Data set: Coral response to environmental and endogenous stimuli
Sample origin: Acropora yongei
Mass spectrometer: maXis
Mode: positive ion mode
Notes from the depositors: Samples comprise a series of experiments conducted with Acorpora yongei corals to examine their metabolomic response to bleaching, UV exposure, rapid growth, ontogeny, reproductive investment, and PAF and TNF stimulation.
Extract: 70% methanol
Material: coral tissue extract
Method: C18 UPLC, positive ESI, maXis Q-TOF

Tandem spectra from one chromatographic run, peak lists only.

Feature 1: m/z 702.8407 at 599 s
# m/z (Th)  Rel. Int.
226.9507  100
362.9254  29
158.9670  12
294.9396  11
430.9128  8
436.3101  7
638.4625  7
320.8752  7
193.0799  6
431.9195  6
498.8843  6
363.9300  6
173.0957  6
517.4111  6
362.9727  6
635.4037  6
569.4230  5
638.8497  5
639.3981  5
265.9622  5
481.2903  5
572.4140  5

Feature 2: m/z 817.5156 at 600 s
# m/z (Th)  Rel. Int.
336.9256  100
362.9370  67
634.5723  64
293.2422  62
270.9712  60
616.5723  51
617.5734  51
342.3348  51
598.5565  51
310.2771  40
131.0873  38
200.9544  38
257.2207  37
446.2269  37
91.0526  36
216.9169  36
226.9449  36
409.1248  35
298.1393  34
184.0704  34
343.3483  32
498.9106  31

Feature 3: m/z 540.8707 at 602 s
# m/z (Th)  Rel. Int.
200.9494  100
73.0172  17
310.9277  16
158.9620  15
337.9410  13
283.2882  13
175.9511  12
320.8615  12
226.9501  12
243.9339  12
379.2159  12
470.3083  12
497.3101  12
467.2791  10
201.9598  10
479.2673  10
469.3680  9
539.2557  9
265.9594  8
204.0583  7
129.9898  7
224.8731  7

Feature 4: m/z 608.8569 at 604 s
# m/z (Th)  Rel. Int.
200.9521  100
265.9630  25
336.9270  21
279.2709  15
263.1638  15
305.9538  15
265.1498  14
509.3989  12
537.4297  12
174.1247  12
473.3582  12
239.9603  12
266.9677  12
571.4393  12
158.9779  11
181.0757  11
226.9513  11
268.9461  11
338.9421  11
368.3637  11
202.9917  11
249.1629  11

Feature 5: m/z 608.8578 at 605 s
# m/z (Th)  Rel. Int.
200.9529  100
336.9284  20
379.9290  13
404.9220  12
226.9496  12
606.4410  11
606.8758  11
201.9591  10
135.0026  10
336.9853  10
447.9339  10
571.4570  10
167.0758  10
265.9595  10
296.1513  10
448.9074  10
250.1569  10
266.9713  9
362.9300  9
406.9604  9
470.3520  9
573.4418  9

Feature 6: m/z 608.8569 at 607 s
# m/z (Th)  Rel. Int.
200.9514  100
226.9532  33
336.9245  24
136.0076  15
544.2371  14
268.9370  14
390.8620  14
605.4336  14
386.8434  13
121.1011  13
274.2020  12
184.0765  11
201.9572  11
158.9679  11
227.9703  10
265.9473  10
606.4084  10
252.8769  10
312.2865  10
307.1939  9
379.2637  9
520.3806  9

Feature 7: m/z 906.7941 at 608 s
# m/z (Th)  Rel. Int.
430.9127  100
362.9245  97
226.9502  96
566.8856  80
498.8976  62
837.6509  36
838.6482  28
634.8704  27
242.9349  25
702.8572  23
432.9118  22
500.8982  22
313.1101  21
904.6669  21
837.5391  20
500.9279  20
175.9544  19
836.6225  19
589.4395  18
819.4716  18
239.9662  18
903.6104  17

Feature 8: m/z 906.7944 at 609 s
# m/z (Th)  Rel. Int.
430.9144  100
226.9519  76
498.9022  75
362.9341  59
566.8894  23
158.9641  22
837.6338  17
903.6512  16
836.6233  15
364.9797  15
294.9473  15
634.8751  15
242.9227  14
431.9357  14
165.0137  13
107.9677  13
349.9336  13
363.9252  12
469.3529  12
271.2641  11
310.9098  11
819.4820  11

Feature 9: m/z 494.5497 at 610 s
# m/z (Th)  Rel. Int.
492.5492  100
226.9509  98
272.3304  60
440.2667  60
242.2890  59
289.0802  56
150.1264  52
268.2993  52
158.9657  51
140.9514  44
289.9098  43
252.8772  38
351.2267  38
357.1519  36
149.1259  35
268.9680  35
173.2120  29
150.1435  25
492.1819  19

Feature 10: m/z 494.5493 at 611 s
# m/z (Th)  Rel. Int.
158.9648  100
427.3383  41
276.1995  40
242.2887  38
123.0891  37
492.5455  37
226.9498  35
307.1627  34
240.2685  32
250.1563  30
323.1554  30
455.3809  28
270.3076  28
221.9203  27
184.8875  25
265.1756  25
158.9853  23
349.1929  22
226.2189  21
357.1478  21
270.3338  20
360.2574  19

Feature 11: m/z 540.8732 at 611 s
# m/z (Th)  Rel. Int.
200.9532  100
158.9653  19
226.9457  13
265.9643  12
243.9430  12
135.0161  12
271.0869  11
538.6005  11
484.3233  11
225.1486  10
197.9756  10
283.1520  10
479.2953  10
199.0890  10
410.0124  9
540.8719  9
244.8993  9
357.0764  9
197.0807  8
244.1089  8
270.9886  8
471.3422  8

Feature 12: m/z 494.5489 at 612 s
# m/z (Th)  Rel. Int.
158.9624  100
242.2863  90
149.0961  82
393.2094  81
423.3024  81
222.9941  76
291.8841  76
319.3092  74
353.7922  73
97.0993  72
455.1204  72
270.3146  71
458.2505  71
395.2602  67
191.0833  65
448.2136  64
358.1403  63
277.1387  59
226.9552  58
345.2017  58
278.1435  56
437.2552  56

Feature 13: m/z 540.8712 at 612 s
# m/z (Th)  Rel. Int.
200.9522  100
158.9628  22
481.2520  22
479.3765  22
497.3325  21
343.1231  20
503.3778  20
244.1641  20
200.9827  20
226.9522  20
238.2207  19
129.9893  18
135.0041  17
483.3674  17
269.8750  17
369.1801  17
183.0594  16
271.9879  16
287.1704  16
292.9731  16
293.1299  16
430.8989  16

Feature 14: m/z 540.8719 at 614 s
# m/z (Th)  Rel. Int.
200.9509  100
158.9651  31
233.1302  17
271.0887  17
265.9642  16
336.9351  16
456.8319  16
465.3702  15
271.0395  15
135.0038  14
133.9814  13
269.9561  13
243.9427  13
294.0021  13
331.1337  13
202.9563  12
538.6147  12
194.1071  12
226.9511  11
333.2556  11
470.3593  11
474.3775  11

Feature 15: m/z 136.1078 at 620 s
# m/z (Th)  Rel. Int.
121.0886  100
120.0796  49
136.1097  41
106.0655  17
122.0928  15
134.0976  11
107.0730  9
95.0724  8
94.0643  7
118.0667  7
115.0562  6
105.0580  5
93.0573  4
124.0686  4
133.0892  3
119.0681  3
123.0929  3
132.0764  2
134.1405  2

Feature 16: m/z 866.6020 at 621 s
# m/z (Th)  Rel. Int.
667.4628  100
226.9503  88
158.9619  85
404.3425  62
666.4478  61
201.0365  58
848.6278  55
312.1183  55
801.4016  54
362.9241  52
676.8785  48
171.0283  46
242.9214  43
430.9055  43
388.8445  41
256.1396  41
223.0800  39
433.1983  39
475.3997  37
862.5778  37
495.5804  36
252.9834  36

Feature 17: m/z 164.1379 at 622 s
# m/z (Th)  Rel. Int.
135.1037  100
134.0956  89
120.0813  42
148.1109  34
149.1208  18
136.1077  15
118.9969  9
121.0918  9
91.0547  8
117.0592  8
150.1283  8
147.1020  7
94.0673  7
132.0769  7
106.0611  7
126.9652  6
146.0984  6
122.1040  6
145.0755  6
107.0720  6

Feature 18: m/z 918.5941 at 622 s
# m/z (Th)  Rel. Int.
850.6412  100
226.9494  34
851.6357  34
227.9561  27
511.9210  21
761.8921  21
579.8685  20
577.3265  19
852.6476  18
405.2185  18
778.5554  18
362.9276  17
399.2753  17
850.5010  16
873.6396  16
200.9436  16
392.9499  16
516.8906  16
551.9103  16
135.1224  15
341.4008  15
807.9135  15

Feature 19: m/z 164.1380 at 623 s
# m/z (Th)  Rel. Int.
135.1044  100
134.0965  60
148.1129  29
120.0802  17
149.1205  17
122.0975  11
136.1094  10
150.1234  10
106.0572  9
146.0986  9
94.0645  8
119.0687  8
106.0715  8
121.0858  7
105.0614  7
137.0914  6
131.0726  6
133.0784  4

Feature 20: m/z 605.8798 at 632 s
# m/z (Th)  Rel. Int.
200.9531  100
226.9525  65
265.9641  44
129.9835  34
336.9270  34
197.9760  27
270.2785  19
227.9496  19
294.9364  18
363.2140  18
158.9630  17
404.9310  16
459.3694  16
336.8607  14
437.1863  14
603.4084  14
263.9458  14
298.9144  14
237.0683  13
169.1890  12
447.9207  12
405.9087  12

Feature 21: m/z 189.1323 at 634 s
# m/z (Th)  Rel. Int.
149.1194  100
134.0950  76
150.1224  27
121.0950  18
148.1086  16
158.0987  16
132.0797  15
146.0798  14
106.8995  12
173.0841  12
146.0991  12
135.0997  11
106.0657  11
160.0985  11
185.1100  9
161.1132  9
174.1277  8

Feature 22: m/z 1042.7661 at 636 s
# m/z (Th)  Rel. Int.
226.9532  100
634.8806  58
498.9051  48
430.9142  38
362.9261  31
770.8502  29
702.8623  24
838.8464  22
566.8872  21
243.9326  18
635.8864  17
533.2687  16
158.9634  16
228.9549  16
439.1997  15
476.2217  15
553.2743  15
294.9235  15
584.8900  14
443.2546  13
447.8882  13
838.8043  13

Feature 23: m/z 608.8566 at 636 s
# m/z (Th)  Rel. Int.
200.9545  100
265.9581  50
336.9301  45
197.9783  38
243.9362  33
270.9743  33
226.9509  29
150.1244  23
311.9328  21
336.9712  21
294.9406  21
564.3676  20
407.2501  19
145.9669  19
203.1051  19
605.4427  19
129.9863  18
266.9731  18
279.0756  18
319.2475  18
338.0717  18
131.9998  17

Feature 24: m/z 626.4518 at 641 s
# m/z (Th)  Rel. Int.
558.4871  100
559.4881  39
560.4952  12
184.0790  4
561.4988  3
150.1261  3
173.1278  3
624.4698  3
216.9184  3
200.9509  3
543.1739  3
177.0276  3
283.9760  3
336.9286  3
557.4537  3
581.4684  3
623.4529  3
622.9316  3
226.9498  3
285.9110  3
494.5546  2
559.3990  2

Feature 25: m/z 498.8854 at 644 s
# m/z (Th)  Rel. Int.
158.9638  100
226.9499  84
495.5681  20
496.5727  18
159.9658  9
296.9244  7
135.0019  6
228.9986  6
315.0598  6
160.9684  6
367.0497  5
184.8897  5
161.0138  5
227.9539  5
366.9010  5
225.2078  5
340.3457  5
232.1414  4
340.8930  4
496.4323  4
261.0429  4
469.1056  4

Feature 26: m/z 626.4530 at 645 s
# m/z (Th)  Rel. Int.
558.4847  100
559.4874  71
226.9516  62
158.9661  29
218.9161  26
216.9257  24
284.9104  22
560.4957  20
352.9084  16
336.9335  16
590.9035  15
243.9397  14
447.3464  13
556.2567  13
623.3772  13
342.3680  12
353.9160  12
135.0019  11
447.8938  11
557.3555  11
235.1316  11
420.8741  11

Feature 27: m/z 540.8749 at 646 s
# m/z (Th)  Rel. Int.
200.9507  100
405.1584  16
158.9592  13
265.9552  13
267.2664  13
475.3425  12
129.9856  12
298.9034  11
336.9440  11
202.9573  10
271.1292  10
134.9998  9
539.2665  9
269.9508  8
413.1895  8
539.3682  8
201.9520  7
370.0647  6
411.2500  5
226.9508  4

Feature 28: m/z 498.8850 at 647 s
# m/z (Th)  Rel. Int.
158.9642  100
226.9525  82
496.5705  31
495.5613  11
230.9312  9
160.9767  6
227.0344  6
335.8026  6
459.0160  6
453.3754  5
465.2322  5
252.8839  5
373.1658  5
227.9589  5
294.9512  5
441.3788  5
176.9700  5
228.9516  5
173.0813  5
231.9273  5
276.9349  5
298.9250  5

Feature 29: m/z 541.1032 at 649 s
# m/z (Th)  Rel. Int.
200.9527  100
226.9516  40
265.9610  25
197.0840  22
539.3098  19
479.3268  18
132.9593  17
158.9666  17
266.9680  16
362.9337  16
312.1924  16
425.2149  12
336.9450  12
520.5545  12
202.9608  11
202.9834  11
184.8906  11
453.2016  11
221.9741  10
407.1571  9
346.7286  8
197.9902  6

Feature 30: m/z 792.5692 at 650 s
# m/z (Th)  Rel. Int.
226.9531  100
508.1818  35
363.9294  32
731.4949  31
132.9838  30
265.9635  29
217.1133  29
493.2001  29
217.9293  28
342.8650  28
556.4579  28
662.4243  28
521.7327  27
787.4744  27
634.8642  27
158.9640  26
507.1508  26
659.5437  26
564.4626  25
264.0415  25
673.4362  25
227.9575  24

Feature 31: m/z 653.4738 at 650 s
# m/z (Th)  Rel. Int.
226.9488  100
243.9372  30
227.9503  19
200.9477  18
311.9294  17
362.9220  17
158.9628  16
404.9130  16
561.3557  16
405.9308  16
313.0351  16
129.9898  15
504.8790  15
473.9018  15
265.9731  14
333.1800  14
363.2843  14
312.9647  13
242.9253  13
244.9202  13
538.7938  13
317.1967  12

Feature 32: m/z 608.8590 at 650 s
# m/z (Th)  Rel. Int.
200.9515  100
158.9663  35
336.9268  27
226.9504  23
265.9633  18
321.1574  16
305.9524  15
266.9763  14
210.9931  14
252.8729  14
307.1371  13
361.0271  13
162.0557  13
314.9994  12
407.1507  12
461.1818  12
431.9610  11
129.9866  10
271.9812  10
358.9164  10
209.1154  10
227.9545  10

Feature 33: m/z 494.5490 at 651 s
# m/z (Th)  Rel. Int.
158.9647  100
357.1419  63
216.9183  56
242.2836  36
466.8868  34
433.2474  33
492.5363  31
269.0739  30
216.0555  29
226.9574  28
175.9824  25
384.3285  25
381.2952  23
151.9769  22
230.0622  21
492.1079  18
485.6878  14
267.0439  14
465.1683  13
315.1400  10

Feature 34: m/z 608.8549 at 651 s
# m/z (Th)  Rel. Int.
200.9508  100
336.9261  83
226.9510  52
270.9837  50
404.9108  27
158.9632  26
472.9037  25
430.9116  24
197.9746  18
266.9644  17
433.2474  16
181.0879  16
202.9534  16
265.9626  15
282.8959  15
592.7994  15
606.9983  15
158.8840  15
401.9514  15
239.0778  14
494.8755  14
336.7925  14

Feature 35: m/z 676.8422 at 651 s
# m/z (Th)  Rel. Int.
336.9252  100
404.9149  81
226.9526  64
472.9016  45
540.8838  43
200.9501  35
430.9157  32
566.8918  31
337.2383  29
469.9209  28
362.9189  27
336.8437  24
446.8820  24
241.9822  24
265.9561  23
294.9309  21
674.5632  21
491.4548  20
158.9592  20
409.3453  20
673.4335  19
242.9323  19

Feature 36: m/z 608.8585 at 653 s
# m/z (Th)  Rel. Int.
336.9248  100
200.9508  78
226.9495  64
404.9113  53
242.9297  27
401.9344  24
265.9564  23
430.9090  23
515.8852  22
570.8495  17
490.8737  15
293.0446  15
548.4406  15
135.0018  15
294.9352  15
447.9137  15
163.1419  14
266.9568  14
310.9050  14
227.9516  13
338.9956  13
379.9272  13

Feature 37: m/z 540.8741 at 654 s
# m/z (Th)  Rel. Int.
200.9506  100
226.9491  36
65.0329  23
158.9594  22
265.9592  19
310.9502  18
538.6022  15
201.9656  15
129.9874  14
135.0020  14
193.0827  14
438.1914  13
339.1382  12
198.9561  12
202.9821  12
159.0724  12
297.1570  12
497.2874  12
242.9245  11
336.9318  10
241.1010  10
435.3216  10

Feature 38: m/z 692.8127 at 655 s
# m/z (Th)  Rel. Int.
226.9509  100
158.9622  44
200.9532  41
216.9198  38
404.9110  30
690.5967  22
362.9315  22
257.0768  19
242.9431  19
336.9245  17
393.2956  17
469.9325  17
363.9291  16
337.9225  16
352.9046  16
480.8389  15
495.5626  15
134.9970  14
218.9180  14
145.9584  14
548.4259  14
691.1668  14

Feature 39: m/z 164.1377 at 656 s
# m/z (Th)  Rel. Int.
135.1038  100
134.0965  73
149.1191  28
164.1390  22
121.0882  19
136.1071  19
120.0801  17
148.1119  10
135.1360  9
162.1317  8
93.0727  8
107.0801  6
118.0624  6
105.0686  6
119.0638  6
133.0801  6
127.9714  5
91.0525  2
136.8486  2

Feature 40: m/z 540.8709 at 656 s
# m/z (Th)  Rel. Int.
200.9520  100
129.9871  24
226.9460  23
265.9581  16
158.9684  15
155.0644  13
202.9595  13
150.1257  12
171.1065  12
135.0041  12
406.2275  12
264.2679  11
201.9514  10
305.9488  10
311.9268  10
518.2925  10
538.3641  10
325.8321  10
385.1255  10
197.9713  10
474.3176  9
310.9189  9

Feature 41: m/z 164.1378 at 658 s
# m/z (Th)  Rel. Int.
134.0950  100
135.1039  86
149.1207  39
120.0817  36
148.1130  27
150.1201  19
146.0963  16
136.1087  16
122.0954  12
107.0751  10
132.0794  10
134.8314  10
106.0696  10
91.0549  9
119.8875  8
118.0671  8
121.0855  8
105.0534  7
137.1148  7
104.0583  7
162.1376  6
135.0070  5

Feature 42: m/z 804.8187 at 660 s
# m/z (Th)  Rel. Int.
226.9513  100
430.9115  51
362.9311  40
770.8534  33
498.8914  24
634.8734  21
265.9607  18
567.4717  16
541.9051  16
566.8928  16
511.2243  16
703.8376  16
670.4421  15
760.7954  15
540.8794  14
436.1799  14
401.9489  14
600.8793  14
158.9603  13
380.9521  13
445.0150  13
799.6549  13

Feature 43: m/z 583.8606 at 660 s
# m/z (Th)  Rel. Int.
226.9522  100
243.9390  37
265.9684  26
129.9836  19
174.9450  19
294.9501  18
242.0520  18
336.9271  18
200.9510  17
158.9879  17
581.2650  17
150.1216  16
244.9961  16
305.2268  15
265.0559  15
404.9275  15
158.9632  14
242.9164  13
483.2951  13
519.2697  13
580.5264  13
581.4442  13

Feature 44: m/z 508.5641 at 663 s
# m/z (Th)  Rel. Int.
158.9631  100
270.3035  98
200.9517  94
90.9767  90
239.1770  87
406.2279  86
226.9477  83
217.1135  81
243.9434  81
106.9564  79
371.1663  79
257.2305  76
271.3122  75
372.1687  73
333.2093  70
385.1884  70
294.9318  65
433.2487  63
446.2777  60
208.0981  57
103.1423  51
159.0601  48

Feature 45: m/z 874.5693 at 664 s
# m/z (Th)  Rel. Int.
806.6065  100
226.9505  69
362.9285  58
807.6120  46
469.9165  37
808.6154  37
828.5930  25
430.9105  21
566.8992  20
804.0113  20
242.9292  19
216.9297  19
447.9124  18
634.8807  18
498.9016  17
265.9670  17
605.9098  17
423.1693  16
487.3946  15
359.2915  15
509.1342  15
661.6288  15

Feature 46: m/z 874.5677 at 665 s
# m/z (Th)  Rel. Int.
806.6101  100
226.9531  58
430.9155  38
362.9283  36
807.6249  26
363.9343  23
469.9319  23
566.8940  22
702.8525  21
808.6118  21
239.9075  18
270.9688  17
744.8309  16
805.5255  15
228.9539  15
809.6965  14
537.9226  14
158.9639  14
634.8857  14
658.6107  14
129.9856  14
570.8464  13

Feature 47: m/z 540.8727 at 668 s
# m/z (Th)  Rel. Int.
264.2696  100
200.9554  52
282.2837  26
265.2718  24
252.2700  19
226.9552  15
158.9656  11
129.9884  11
266.1477  9
283.2827  8
137.1205  8
244.9481  8
132.9923  8
336.9253  7
109.1068  7
502.5152  7
243.9380  7
256.2640  7
189.0306  6
360.0452  6
538.2969  6
135.0057  6

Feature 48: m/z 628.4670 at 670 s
# m/z (Th)  Rel. Int.
560.5016  100
561.5051  43
226.9486  25
216.9242  18
158.9657  15
562.5073  10
393.2223  8
270.9754  8
560.3394  8
625.6422  8
437.8725  7
562.5793  7
545.1660  7
200.9497  7
216.9469  7
267.9600  7
352.8977  7
509.2994  7
626.4738  7
227.9552  7
268.9382  6
423.8852  6

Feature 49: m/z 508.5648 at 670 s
# m/z (Th)  Rel. Int.
226.9512  100
238.9499  78
162.9391  57
107.9717  52
179.0672  48
200.9532  46
304.2188  44
256.3031  43
438.2182  42
325.0721  41
378.9227  41
227.1267  35
393.2854  34
470.3358  32
337.2072  30
265.9732  26
286.1536  25
303.1506  21
446.3124  14

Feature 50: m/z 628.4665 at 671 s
# m/z (Th)  Rel. Int.
560.5003  100
561.5020  53
562.4948  13
158.9634  12
625.3601  12
297.0099  11
226.9491  11
270.9778  9
218.9189  9
352.8841  8
373.1829  8
407.2351  8
562.5332  8
150.1271  8
351.1282  8
405.2135  8
193.0775  7
106.9502  7
228.9713  7
216.9169  7
625.5308  6
457.3009  6

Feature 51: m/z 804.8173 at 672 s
# m/z (Th)  Rel. Int.
226.9539  100
430.9171  34
362.9300  29
174.9371  27
567.8889  26
200.9581  23
447.8930  23
498.9014  23
802.5838  22
158.9619  21
589.0590  21
353.0491  20
505.1362  19
353.2511  18
402.9190  18
514.8754  17
668.1868  17
294.9368  17
547.4274  16
547.1108  16
777.8128  15
710.4686  15

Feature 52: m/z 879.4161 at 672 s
# m/z (Th)  Rel. Int.
811.4547  100
226.9535  55
812.4613  47
540.8865  26
469.9240  21
336.9242  18
265.9592  18
404.9151  18
158.9634  17
744.8509  17
472.9017  16
608.8699  15
605.9014  14
537.9144  14
333.9521  13
401.9410  13
227.9616  13
433.1509  13
676.8780  13
447.8827  13
566.8854  13
349.1858  12

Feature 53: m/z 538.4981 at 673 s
# m/z (Th)  Rel. Int.
200.9544  100
264.2655  56
197.9753  22
129.9906  21
226.9511  16
295.1483  16
177.0836  14
252.2633  14
158.9630  14
266.9644  14
520.5129  13
265.2691  12
130.9907  11
282.2779  11
302.1885  11
535.3379  11
233.9103  10
365.1926  10
469.2796  10
176.9698  10
267.0685  9
337.9426  9

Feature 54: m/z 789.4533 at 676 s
# m/z (Th)  Rel. Int.
226.9509  100
563.4678  93
564.4763  57
362.9254  37
585.5042  34
579.2922  31
472.9069  28
294.9362  26
430.9139  23
336.9283  22
158.9656  21
354.2803  21
403.9341  21
446.8823  20
515.9008  20
565.4670  20
566.8646  20
731.4845  20
184.0703  19
498.9111  19
160.9890  19
718.5009  19

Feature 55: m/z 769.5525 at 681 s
# m/z (Th)  Rel. Int.
226.9494  100
362.9239  61
430.9157  61
294.9386  14
158.9643  11
265.9595  11
566.8909  10
184.0708  9
431.9162  8
227.9527  6
294.8326  5
498.8926  5
459.0134  5
704.5845  5
672.4791  5
296.9448  5
366.3482  5
185.0682  5
310.9296  5
537.9259  4
633.4250  4
186.0794  4

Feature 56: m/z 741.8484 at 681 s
# m/z (Th)  Rel. Int.
226.9501  100
200.9487  69
265.9642  52
158.9594  47
336.9259  39
430.9098  38
469.9364  32
401.9285  21
129.9921  18
242.9230  18
271.0172  17
305.1768  17
378.9875  17
239.9593  16
294.9351  15
362.9254  15
431.9033  15
553.8651  15
473.5511  14
587.4781  14
266.9829  14
237.1192  14

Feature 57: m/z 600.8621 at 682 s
# m/z (Th)  Rel. Int.
226.9505  100
362.9247  57
158.9651  48
430.9098  42
302.2587  27
406.9038  22
365.0369  22
362.1150  20
262.1447  20
277.9655  18
465.2155  18
258.8972  17
326.9029  17
328.0036  17
329.9167  17
597.6932  17
200.9610  16
560.0107  16
265.9705  16
448.9111  16
394.8704  16
598.5206  15

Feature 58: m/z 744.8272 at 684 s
# m/z (Th)  Rel. Int.
226.9498  100
336.9286  53
200.9510  50
294.9391  28
270.9779  25
404.9131  24
362.9243  23
158.9629  23
265.9631  20
540.9141  17
471.9122  15
168.1832  15
221.9823  14
310.9231  14
311.9342  13
540.8976  13
742.4941  13
216.9219  13
227.9589  12
363.9363  12
107.9675  12
473.9160  12

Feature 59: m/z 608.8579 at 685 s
# m/z (Th)  Rel. Int.
200.9501  100
226.9508  34
158.9655  28
232.0503  13
151.1174  13
577.3682  13
243.9450  12
338.9261  12
363.9258  12
283.2951  11
129.9876  10
266.9666  10
201.9488  10
270.9714  10
379.9063  10
588.5109  10
160.9758  10
314.9960  10
197.9696  9
378.8946  9
576.8949  9
473.8890  9

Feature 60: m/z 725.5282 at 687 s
# m/z (Th)  Rel. Int.
226.9507  100
265.9625  65
336.9311  42
404.9135  42
129.9834  37
502.3217  36
200.9539  35
430.9257  35
660.4280  35
686.4429  35
145.9687  34
559.4025  33
408.2049  32
270.9853  31
341.0224  30
540.8763  30
532.3936  28
659.5358  28
401.9404  28
659.4591  28
661.4537  28
685.4249  28
